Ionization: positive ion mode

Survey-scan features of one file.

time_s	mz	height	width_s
1011	645.608	9.7e1	11
1011	541.135	4.5e1	4
1011	654.606	5.2e1	6
1012	607.602	1.1e2	5
1012	551.536	8.2e1	7
1012	511.503	4.5e1	6
1012	480.458	4.1e1	6
1012	492.459	3.6e1	5
1012	538.176	3.2e1	5
1012	617.580	8.9e1	13
1012	628.576	8.3e1	5
1012	508.482	6.4e1	7
1012	147.938	2.8e1	5
1013	686.655	9.5e1	13
1013	719.705	5.0e1	3
1013	697.630	4.7e1	4
1013	527.533	4.1e1	6
1013	780.750	2.1e1	4
1013	633.610	1.1e2	23
1013	593.584	1.1e2	13
1013	430.920	1.1e2	8
1013	524.513	1.0e2	8
1013	583.582	8.0e1	3
1013	653.646	6.2e1	6
1014	574.533	1.0e2	8
1014	560.525	8.1e1	2
1014	720.738	5.9e1	3
1014	485.354	2.6e1	3
1014	537.910	2.5e1	4
1014	676.664	1.1e2	5
1014	642.613	7.8e1	5
1014	570.586	6.4e1	5
1015	628.591	9.1e1	5
1015	510.497	8.4e1	2
1015	589.552	7.5e1	7
1015	704.698	7.4e1	3
1015	712.668	6.8e1	6
1015	718.713	6.5e1	3
1015	742.700	4.6e1	4
1015	645.614	8.9e1	6
1015	655.612	7.3e1	4
1015	643.589	7.3e1	4
1015	103.963	1.6e1	5
1016	565.552	9.7e1	7
1016	522.512	9.4e1	7
1016	675.663	8.6e1	2
1016	265.968	8.4e1	11
1016	414.272	5.7e1	4
1016	555.587	4.3e1	4
1016	735.741	3.9e1	3
1016	760.759	3.3e1	6
1016	524.526	1.1e2	3
1016	644.614	1.1e2	5
1016	652.674	1.0e2	6
1016	687.658	6.6e1	6
1016	523.504	6.1e1	6
1016	714.683	5.8e1	5
1016	770.838	5.3e1	4
1016	170.100	1.8e1	4
1017	538.530	1.1e2	4
1017	619.595	1.1e2	4
1017	659.622	7.1e1	5
1017	496.494	4.8e1	3
1017	525.510	4.4e1	4
1017	682.597	3.7e1	4
1017	115.088	8.4e1	13
1017	401.301	1.6e1	3
1019	226.217	9.2e1	5
1019	211.179	4.5e1	3
1019	784.750	1.9e1	4
1020	374.311	1.2e2	4
1020	392.321	7.8e1	4
1020	175.153	5.4e1	3
1020	198.193	5.2e1	5
1020	284.190	9.8e1	4
1021	193.164	6.5e1	4
1021	226.179	4.8e1	4
1021	486.268	6.0e1	9
1021	693.586	4.9e1	5
1022	708.715	6.0e1	4
1022	464.422	3.3e1	5
1022	579.579	1.1e2	3
1022	690.692	1.1e2	3
1022	654.645	1.0e2	5
1022	566.890	7.2e1	4
1022	556.564	6.5e1	3
1023	144.985	8.3e1	13
1023	558.497	7.3e1	4
1023	529.430	3.5e1	6
1023	553.562	1.0e2	4
1023	615.563	8.0e1	10
1023	683.622	5.4e1	5
1023	484.486	5.3e1	5
1023	513.529	4.3e1	4
1024	716.707	8.8e1	5
1024	393.304	6.2e1	10
1024	698.662	9.2e1	3
1024	639.656	9.1e1	6
1024	705.697	9.0e1	4
1024	520.482	9.0e1	10
1024	521.478	5.9e1	4
1024	507.468	4.9e1	7
1024	709.739	4.2e1	8
1024	438.405	2.9e1	4
1025	601.549	9.8e1	11
1025	546.511	9.3e1	6
1025	679.696	7.7e1	6
1025	758.724	4.1e1	4
1025	704.705	1.2e2	4
1025	537.523	8.6e1	14
1025	693.692	7.6e1	4
1025	513.520	4.2e1	5
1025	673.889	3.1e1	6
1026	617.583	1.1e2	5
1026	551.541	9.3e1	3
1026	730.703	7.4e1	5
1026	641.573	5.9e1	6
1026	429.300	2.8e1	6
1026	600.545	9.1e1	4
1026	539.524	8.9e1	5
1026	542.569	5.7e1	4
1026	492.454	5.1e1	6
1027	525.519	6.6e1	5
1027	736.772	3.6e1	3
1027	739.674	3.5e1	5
1027	670.630	1.0e2	6
1027	544.486	6.1e1	3
1027	518.480	5.9e1	4
1027	102.093	2.3e1	5
1028	1348.892	6.0e1	3
1028	748.535	5.7e1	4
1028	669.600	5.3e1	7
1028	526.540	1.2e2	10
1028	645.603	1.1e2	4
1028	631.601	1.0e2	3
1028	506.473	7.3e1	12
1029	714.685	9.3e1	4
1029	561.514	8.6e1	5
1029	728.713	7.4e1	5
1029	541.556	6.0e1	8
1029	790.754	3.8e1	3
1029	762.638	3.0e1	3
1029	629.583	8.9e1	7
1029	555.560	7.1e1	10
1029	558.507	6.1e1	3
1030	539.537	8.0e1	3
1030	694.735	7.2e1	4
1030	556.575	6.3e1	5
1030	755.726	3.8e1	10
1030	642.598	1.0e2	9
1030	684.648	8.4e1	4
1030	469.936	7.0e1	11
1031	645.611	1.1e2	5
1031	702.684	1.0e2	11
1031	673.648	9.6e1	4
1031	103.958	2.3e1	9
1032	657.607	9.6e1	8
1032	487.368	9.4e1	7
1032	586.542	9.2e1	5
1032	549.520	8.9e1	4
1032	634.885	7.9e1	7
1032	523.506	6.9e1	4
1032	406.335	6.6e1	8
1032	729.698	5.8e1	4
1032	809.851	3.7e1	6
1032	675.653	1.1e2	4
1032	603.562	1.1e2	4
1032	589.550	1.0e2	6
1032	628.581	1.0e2	4
1032	719.697	6.5e1	4
1032	838.858	6.1e1	8
1032	355.290	5.8e1	5
1032	129.992	5.3e1	26
1032	326.888	3.0e1	2
1033	573.504	8.2e1	3
1033	482.459	6.6e1	6
1033	673.633	1.2e2	4
1033	546.502	1.0e2	4
1033	535.489	7.0e1	4
1033	495.478	4.5e1	3
1034	700.678	1.1e2	12
1034	629.591	1.0e2	4
1034	559.497	7.9e1	8
1034	504.463	4.8e1	2
1034	486.270	3.4e1	6
1034	534.503	1.1e2	9
1034	560.517	1.1e2	7
1034	670.627	1.1e2	6
1034	510.502	1.0e2	12
1034	701.670	8.6e1	17
1034	640.669	6.6e1	4
1034	146.982	4.8e1	2
1035	684.643	1.0e2	9
1035	601.544	8.9e1	9
1035	702.881	8.2e1	5
1035	659.627	1.2e2	5
1035	680.698	1.2e2	5
1035	511.501	6.1e1	8
1035	401.945	4.7e1	4
1035	500.505	4.0e1	4
1035	741.875	3.4e1	10
1036	551.541	1.1e2	7
1036	615.558	1.0e2	5
1036	443.341	1.0e2	14
1036	422.339	8.9e1	7
1036	683.635	7.6e1	3
1036	532.489	6.5e1	4
1036	497.495	5.0e1	6
1036	754.710	4.1e1	6
1036	102.089	2.1e1	4
1036	508.493	1.0e2	13
1036	556.573	8.5e1	3
1036	838.846	6.6e1	4
1036	466.427	3.6e1	5
1037	522.508	1.1e2	7
1037	549.522	1.0e2	13
1037	679.685	9.1e1	4
1037	627.558	6.8e1	4
1037	945.817	2.7e1	4
1037	563.536	1.2e2	21
1037	589.544	1.0e2	10
1037	617.588	1.0e2	6
1037	543.465	4.0e1	8
1037	450.408	3.6e1	4
1037	502.425	2.6e1	7
1038	560.527	1.1e2	4
1038	115.089	1.0e2	37
1038	611.612	9.9e1	5
1038	668.630	9.2e1	4
1038	520.484	8.5e1	9
1038	710.670	6.6e1	5
1038	743.497	5.5e1	4
1038	757.731	3.8e1	6
1038	534.514	1.0e2	3
1038	611.624	9.6e1	5
1038	482.475	6.5e1	5
1038	738.678	6.0e1	5
1038	486.262	3.3e1	7
1038	136.028	2.6e1	7
1039	704.706	1.0e2	4
1039	508.482	9.8e1	9
1039	657.617	9.1e1	4
1039	586.540	9.0e1	19
1039	687.660	8.3e1	5
1039	525.521	7.4e1	3
1039	555.572	7.1e1	5
1039	683.627	8.3e1	4
1039	545.495	5.0e1	3
1039	605.904	4.5e1	3
1040	670.637	1.1e2	6
1040	537.519	9.8e1	9
1040	684.654	8.3e1	5
1040	699.672	7.3e1	5
1040	747.700	5.7e1	4
1040	146.985	4.3e1	7
1040	539.540	8.1e1	4
1040	494.470	6.8e1	6
1041	265.971	1.1e2	20
1041	565.556	1.0e2	3
1041	713.683	6.3e1	6
1041	527.541	5.9e1	4
1041	362.933	1.1e2	10
1041	601.540	1.1e2	7
1041	600.552	8.9e1	8
1041	507.469	5.8e1	6
1042	716.713	8.6e1	8
1042	144.988	8.2e1	23
1042	413.280	8.1e1	10
1042	629.578	1.0e2	16
1042	689.656	9.4e1	5
1042	716.698	9.4e1	12
1042	443.333	6.2e1	5
1043	651.658	1.2e2	7
1043	520.485	9.5e1	3
1043	838.841	6.5e1	5
1043	483.474	3.5e1	4
1043	479.438	3.2e1	6
1043	149.939	2.7e1	6
1043	147.934	2.7e1	3
1043	691.675	9.0e1	4
1043	720.713	8.1e1	4
1043	699.658	7.9e1	9
1043	697.641	6.6e1	5
1043	406.336	4.7e1	6
1044	567.560	1.1e2	5
1044	686.460	4.6e1	5
1044	522.511	1.1e2	9
1044	686.666	1.1e2	4
1044	362.936	1.1e2	4
1044	659.628	1.1e2	12
1044	685.641	8.3e1	5
1044	587.540	8.3e1	4
1044	712.675	7.5e1	4
1044	492.455	5.6e1	10
1044	464.426	2.9e1	5
1044	449.373	2.3e1	3
1045	677.676	1.1e2	4
1045	572.522	8.1e1	6
1045	498.493	7.5e1	5
1045	673.876	3.8e1	6
1046	617.573	1.2e2	8
1046	642.597	1.1e2	6
1046	671.628	9.4e1	27
1046	401.951	4.5e1	5
1046	612.527	4.3e1	4
1046	103.955	2.4e1	5
1046	542.576	7.0e1	6
1046	509.485	5.5e1	9
1047	566.901	1.0e2	12
1047	531.450	8.9e1	4
1047	691.701	8.7e1	5
1047	556.565	7.3e1	3
1047	724.709	5.7e1	5
1047	1110.806	3.4e1	6
1047	393.299	3.0e1	4
1047	700.675	9.8e1	5
1047	708.721	7.6e1	3
1047	754.731	4.9e1	5
1047	456.477	2.4e1	5
1048	591.576	1.2e2	5
1048	573.516	7.2e1	4
1048	741.720	4.8e1	2
1048	809.869	4.1e1	4
1048	149.936	2.5e1	8
1048	696.666	8.7e1	3
1048	547.502	7.7e1	7
1049	600.557	9.8e1	6
1049	677.669	1.1e2	8
1049	659.638	1.1e2	6
1049	466.440	3.9e1	4
1049	686.446	3.6e1	7
1050	706.716	1.0e2	9
1050	670.630	1.0e2	6
1050	718.723	9.1e1	4
1050	512.514	8.4e1	4
1050	701.671	8.2e1	6
1050	546.499	8.2e1	9
1050	523.498	6.7e1	6
1050	147.939	3.6e1	4
1050	441.308	2.1e1	5
1050	577.554	1.1e2	16
1050	510.506	9.5e1	9
1050	770.825	9.1e1	6
1050	699.657	9.0e1	4
1050	520.480	9.0e1	8
1050	906.857	5.5e1	10
1050	136.027	2.7e1	5
1050	475.393	1.9e1	3
1051	265.969	1.1e2	7
1051	643.595	9.8e1	10
1051	689.671	9.3e1	7
1051	492.448	5.4e1	5
1051	507.465	4.0e1	5
1051	146.982	3.4e1	10
1051	639.657	8.7e1	2
1052	546.510	9.8e1	21
1052	129.993	4.9e1	11
1052	605.926	4.4e1	7
1052	567.563	1.1e2	5
1052	551.532	1.1e2	5
1052	561.512	8.7e1	8
1052	612.639	7.4e1	7
1052	713.652	6.7e1	6
1052	711.654	6.3e1	6
1052	492.467	5.5e1	4
1052	491.453	3.9e1	4
1053	551.542	1.1e2	7
1053	600.564	1.0e2	3
1053	615.563	1.0e2	14
1053	581.578	9.1e1	5
1053	698.654	8.4e1	5
1053	717.694	5.2e1	5
1054	560.513	1.0e2	9
1054	628.592	9.9e1	8
1054	645.613	9.9e1	6
1054	563.543	8.8e1	9
1054	685.641	8.7e1	5
1054	611.624	8.1e1	6
1054	553.545	1.1e2	12
1054	671.628	8.9e1	9
1054	506.470	6.2e1	9
1054	533.476	5.5e1	4
1054	759.743	3.7e1	6
1054	393.304	3.5e1	8
1054	452.420	3.1e1	5
1055	703.673	8.2e1	9
1055	668.630	7.9e1	6
1055	655.601	7.6e1	5
1055	547.504	6.7e1	3
1055	707.717	6.6e1	5
1055	812.787	3.3e1	4
1055	574.536	1.0e2	4
1055	718.729	8.2e1	5
1055	531.449	5.7e1	3
1056	704.695	1.0e2	6
1056	645.604	9.9e1	7
1056	681.632	6.7e1	5
1056	186.155	4.1e1	5
1056	443.337	3.9e1	7
1057	661.635	1.1e2	4
